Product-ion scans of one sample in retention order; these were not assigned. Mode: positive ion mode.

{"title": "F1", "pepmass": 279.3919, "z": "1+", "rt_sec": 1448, "x": [149.1341,159.1169,163.2106,172.9922,191.0799,201.1044,201.2587,203.8977,205.1706,217.2418,219.1356,223.2359,261.2107], "height": [833,45,54,49,60,179,38,28,186,40,999,63,27]}

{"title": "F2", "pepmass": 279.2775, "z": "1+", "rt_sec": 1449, "x": [149.1243,201.1012,205.1026,215.1792,218.7740,219.1301,221.1483], "height": [328,186,127,25,31,999,41]}

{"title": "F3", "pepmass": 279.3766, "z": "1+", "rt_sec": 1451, "x": [149.1059,173.1400,187.2422,201.0757,205.1409,219.1295,223.0348,261.2105], "height": [332,34,22,171,279,999,35,40]}

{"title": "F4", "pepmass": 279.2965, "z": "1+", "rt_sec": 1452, "x": [149.1517,173.1796,201.1255,204.7810,205.1590,219.1265], "height": [411,42,218,51,80,999]}

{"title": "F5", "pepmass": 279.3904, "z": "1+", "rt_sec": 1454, "x": [149.1109,159.2074,171.9918,195.1796,201.0430,205.1276,209.2419,219.1713,235.1795,250.8146,251.2420], "height": [450,32,52,20,161,349,37,999,36,95,48]}

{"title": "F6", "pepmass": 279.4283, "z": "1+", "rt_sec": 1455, "x": [149.1126,201.0983,204.9994,205.1656,215.2731,219.1052,223.1635,261.2112], "height": [280,185,153,53,29,999,27,34]}

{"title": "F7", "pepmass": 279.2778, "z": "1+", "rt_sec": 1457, "x": [149.1230,191.2292,201.0639,205.1240,219.1255,243.1796], "height": [225,30,57,169,999,25]}

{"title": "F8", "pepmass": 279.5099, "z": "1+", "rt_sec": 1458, "x": [149.0776,201.1097,204.0858,205.1372,219.1295], "height": [335,226,28,248,999]}

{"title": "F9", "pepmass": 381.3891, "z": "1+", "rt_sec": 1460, "x": [143.1638,155.1648,157.1799,158.9644,159.1744,163.1933,165.1428,169.1225,171.2042,173.1763,175.1813,179.0998,181.1701,189.1336,197.1980,199.1411,201.1966,215.1612,225.1598,229.1684,233.2559,243.1732,257.1609,261.2139,275.1886,279.2275,293.1971,325.3155], "height": [50,63,74,39,42,98,77,61,134,96,53,42,200,66,451,223,196,820,358,130,80,999,45,444,249,171,97,54]}

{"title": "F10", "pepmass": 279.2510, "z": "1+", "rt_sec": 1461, "x": [133.0468,149.1362,201.1341,205.1355,219.0995,261.1552], "height": [51,759,163,405,999,74]}

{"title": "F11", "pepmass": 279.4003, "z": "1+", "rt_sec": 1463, "x": [149.1500,201.0950,205.1304,219.1509], "height": [483,164,181,999]}

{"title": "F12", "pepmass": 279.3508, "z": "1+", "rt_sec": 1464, "x": [149.1087,159.0856,164.2107,187.1168,191.2107,201.1723,205.1365,215.2110,219.1436,223.1866,250.8995,261.0861], "height": [594,47,26,31,66,156,422,21,999,21,32,57]}

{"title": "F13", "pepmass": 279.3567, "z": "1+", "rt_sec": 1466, "x": [149.1345,172.9916,191.1189,201.1288,203.8666,204.8380,205.2063,219.1210,243.2367,261.1609], "height": [723,44,92,247,40,117,228,999,49,148]}

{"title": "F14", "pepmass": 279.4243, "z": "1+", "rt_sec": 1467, "x": [149.1750,159.1792,169.1484,200.9787,204.9498,205.1494,219.1383,221.0582,243.0863], "height": [612,43,29,74,168,70,999,35,28]}

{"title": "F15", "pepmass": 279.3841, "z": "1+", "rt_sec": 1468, "x": [149.1219,163.2109,177.1480,191.2165,197.2106,201.1031,205.0609,211.0232,215.1795,219.1030,223.1456], "height": [785,43,34,29,31,215,171,31,41,999,30]}

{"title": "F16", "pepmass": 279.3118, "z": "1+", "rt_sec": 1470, "x": [149.1180,201.1354,205.1650,219.1465,223.0247], "height": [457,75,150,999,21]}

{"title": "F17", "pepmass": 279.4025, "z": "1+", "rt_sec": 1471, "x": [145.1167,149.1219,201.1867,205.0544,215.1796,219.1564,220.2729,223.2089,237.0857], "height": [34,559,75,286,37,999,40,59,22]}

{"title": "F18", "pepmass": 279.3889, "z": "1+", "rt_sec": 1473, "x": [149.0786,166.9429,189.1482,201.1189,205.1161,215.2525,219.1657,238.1792], "height": [510,35,27,195,219,35,999,25]}

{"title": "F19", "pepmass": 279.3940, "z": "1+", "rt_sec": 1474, "x": [149.1032,167.2083,201.1159,203.8671,205.1583,217.2107,219.1336,223.2473,261.1833], "height": [572,45,158,21,233,33,999,28,37]}

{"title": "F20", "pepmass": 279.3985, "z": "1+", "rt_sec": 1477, "x": [149.1016,201.1404,205.0157,205.2353,219.1085,264.2116], "height": [306,102,256,51,999,24]}

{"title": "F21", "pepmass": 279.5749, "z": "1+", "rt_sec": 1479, "x": [149.0932,187.1794,191.0407,195.2420,201.0417,205.0956,219.1660,223.1721,225.1792,243.1775], "height": [247,32,25,29,91,241,999,33,25,71]}

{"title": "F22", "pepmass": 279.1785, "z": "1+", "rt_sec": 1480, "x": [149.1179,178.1484,201.1088,205.1451,219.1270,223.0233,261.1776], "height": [594,30,157,210,999,34,78]}

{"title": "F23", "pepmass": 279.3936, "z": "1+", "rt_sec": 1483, "x": [123.1482,149.1283,167.1166,177.1479,189.1483,190.0543,201.1257,205.0846,205.2184,219.1273,220.1172,233.0544,261.2947], "height": [20,714,32,22,21,23,194,216,44,999,28,34,41]}

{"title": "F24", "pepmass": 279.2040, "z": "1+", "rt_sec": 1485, "x": [149.1242,185.2106,201.1497,205.1187,219.1111,223.2731,233.1794], "height": [341,22,84,235,999,35,34]}

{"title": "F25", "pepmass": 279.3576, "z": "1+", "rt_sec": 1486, "x": [149.0987,191.0852,195.1796,201.0891,205.1211,219.1499,223.2141,250.9921,261.2728], "height": [291,22,24,210,280,999,28,39,20]}

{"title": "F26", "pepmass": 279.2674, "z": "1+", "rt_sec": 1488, "x": [149.1286,173.0107,179.2106,191.1051,201.1136,205.1597,217.1796,219.1267,222.1839,233.0580,236.2733,243.2126,260.1481,261.1922], "height": [558,30,22,33,209,308,40,999,53,63,21,36,39,47]}

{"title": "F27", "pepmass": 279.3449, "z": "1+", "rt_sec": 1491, "x": [149.1144,201.1490,202.2422,205.1248,219.1311,223.2417,236.1797], "height": [463,183,24,245,999,27,23]}

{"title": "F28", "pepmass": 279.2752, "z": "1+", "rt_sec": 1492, "x": [149.1081,167.0233,201.2533,205.0769,218.2732,219.1384], "height": [407,31,147,267,20,999]}

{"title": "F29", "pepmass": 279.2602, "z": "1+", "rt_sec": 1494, "x": [121.1480,149.1299,165.1477,201.1343,205.0784,219.1588,223.1493,261.1484], "height": [27,260,28,236,166,999,56,31]}

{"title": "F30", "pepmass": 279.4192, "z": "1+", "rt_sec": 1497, "x": [135.1503,149.1167,201.0570,205.1315,219.1454,242.1362,261.3054], "height": [41,359,113,141,999,23,30]}

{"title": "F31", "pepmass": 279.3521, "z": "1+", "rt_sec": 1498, "x": [149.1215,180.1793,201.1418,204.7844,205.1581,217.1790,219.1407,224.2732,261.0245], "height": [779,29,183,30,105,33,999,21,41]}

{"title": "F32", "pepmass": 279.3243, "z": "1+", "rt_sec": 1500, "x": [149.1646,201.1377,204.1796,205.0856,219.1100,223.2735], "height": [481,273,33,137,999,21]}

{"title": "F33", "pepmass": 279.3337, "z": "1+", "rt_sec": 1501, "x": [149.1196,201.1043,204.7640,205.1421,219.1366,225.1483], "height": [347,303,35,252,999,36]}

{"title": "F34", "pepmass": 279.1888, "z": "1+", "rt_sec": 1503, "x": [149.1151,201.1877,205.1158,210.2109,219.1393,261.3001], "height": [361,95,155,28,999,28]}

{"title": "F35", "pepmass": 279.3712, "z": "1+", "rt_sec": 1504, "x": [149.1187,201.1648,205.1304,219.1457,223.0896,261.2733], "height": [388,114,215,999,76,25]}

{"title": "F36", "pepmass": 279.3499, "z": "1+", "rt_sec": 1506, "x": [149.1050,201.1055,205.0859,219.1434,256.7133], "height": [396,101,208,999,25]}

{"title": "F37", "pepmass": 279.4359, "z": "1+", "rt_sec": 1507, "x": [129.1170,149.1228,201.1378,205.1293,217.0855,219.1122,261.3043], "height": [71,447,99,240,23,999,54]}

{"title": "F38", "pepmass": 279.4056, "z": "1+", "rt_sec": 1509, "x": [149.1007,173.1172,201.0544,205.1836,219.1471,243.1392], "height": [430,38,151,311,999,44]}

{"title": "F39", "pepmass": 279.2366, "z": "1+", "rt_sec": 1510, "x": [149.0855,201.1015,205.1372,219.1306,233.2379], "height": [289,231,119,999,33]}

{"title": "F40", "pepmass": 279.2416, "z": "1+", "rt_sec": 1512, "x": [149.1309,201.1759,205.1496,219.1325,221.1805,243.2420,261.3045], "height": [246,129,180,999,39,21,44]}

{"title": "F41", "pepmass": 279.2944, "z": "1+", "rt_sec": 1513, "x": [149.1188,167.1219,201.1238,204.8737,205.1393,219.1514,221.0856,223.1169], "height": [476,29,159,35,96,999,30,44]}

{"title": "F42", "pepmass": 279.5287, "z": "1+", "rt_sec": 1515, "x": [149.1590,166.9922,201.0733,205.1763,219.1272,223.2420], "height": [259,26,121,139,999,38]}

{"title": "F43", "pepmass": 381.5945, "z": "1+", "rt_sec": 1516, "x": [149.1888,163.1228,165.1396,169.1438,171.1852,173.1845,179.2177,181.1913,183.0719,187.1492,197.1808,199.2066,201.2105,202.1633,215.1860,221.1794,225.1977,233.2196,234.1796,243.1797,247.2298,257.0795,261.1936,275.2289,279.2444,293.2541,294.1798,363.2306], "height": [71,243,87,179,87,107,69,387,75,130,360,155,76,99,693,90,256,282,96,999,93,78,872,463,257,158,62,100]}

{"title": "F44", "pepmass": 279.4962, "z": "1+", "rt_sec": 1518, "x": [149.1210,201.1163,205.1490,219.1125,223.1401,261.1472], "height": [591,391,255,999,32,35]}

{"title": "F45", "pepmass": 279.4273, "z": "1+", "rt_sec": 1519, "x": [149.1137,201.1536,205.0309,219.1399,243.3047], "height": [371,187,256,999,30]}

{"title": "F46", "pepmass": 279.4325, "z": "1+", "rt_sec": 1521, "x": [149.1021,199.1481,201.1350,205.1331,219.1514,243.2207,261.2105], "height": [229,25,166,172,999,23,23]}

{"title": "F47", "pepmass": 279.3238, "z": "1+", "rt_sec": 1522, "x": [149.0717,190.0853,191.1480,201.1312,205.1546,219.1275,220.2108,233.2736,243.1746,261.0271], "height": [679,37,53,93,260,999,26,45,66,52]}

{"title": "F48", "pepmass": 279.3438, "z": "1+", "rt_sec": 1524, "x": [149.0953,201.0767,205.0911,219.1153,223.2033,225.1172,243.0858], "height": [230,140,115,999,33,27,36]}

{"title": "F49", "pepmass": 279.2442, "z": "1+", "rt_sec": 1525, "x": [149.1139,173.1483,201.0752,204.8212,205.1117,219.0988,243.1794,261.1794], "height": [435,32,141,45,141,999,57,44]}

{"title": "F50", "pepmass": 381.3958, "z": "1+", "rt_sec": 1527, "x": [143.1524,145.1716,149.1547,161.1357,165.1037,169.2054,173.2028,179.1646,181.2095,187.1866,189.2330,197.1730,199.1671,201.1125,205.1746,215.1991,217.1175,219.2420,225.1606,233.1999,243.1561,247.2994,257.2199,261.1751,275.2202,279.1172,293.2938,363.2166], "height": [72,116,130,89,74,150,354,177,203,144,92,391,139,279,117,576,96,82,380,78,999,81,92,725,323,104,116,116]}

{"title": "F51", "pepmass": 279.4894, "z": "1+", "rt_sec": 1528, "x": [143.0544,149.1130,201.1256,205.0917,219.1098,238.9294], "height": [30,297,159,103,999,20]}

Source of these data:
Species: Tithonia diversifolia
This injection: method: positive mode, ion trap; extract: methanol:water 7:3; material: leaves
Data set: C.lacinia e T. diversifolia
MassIVE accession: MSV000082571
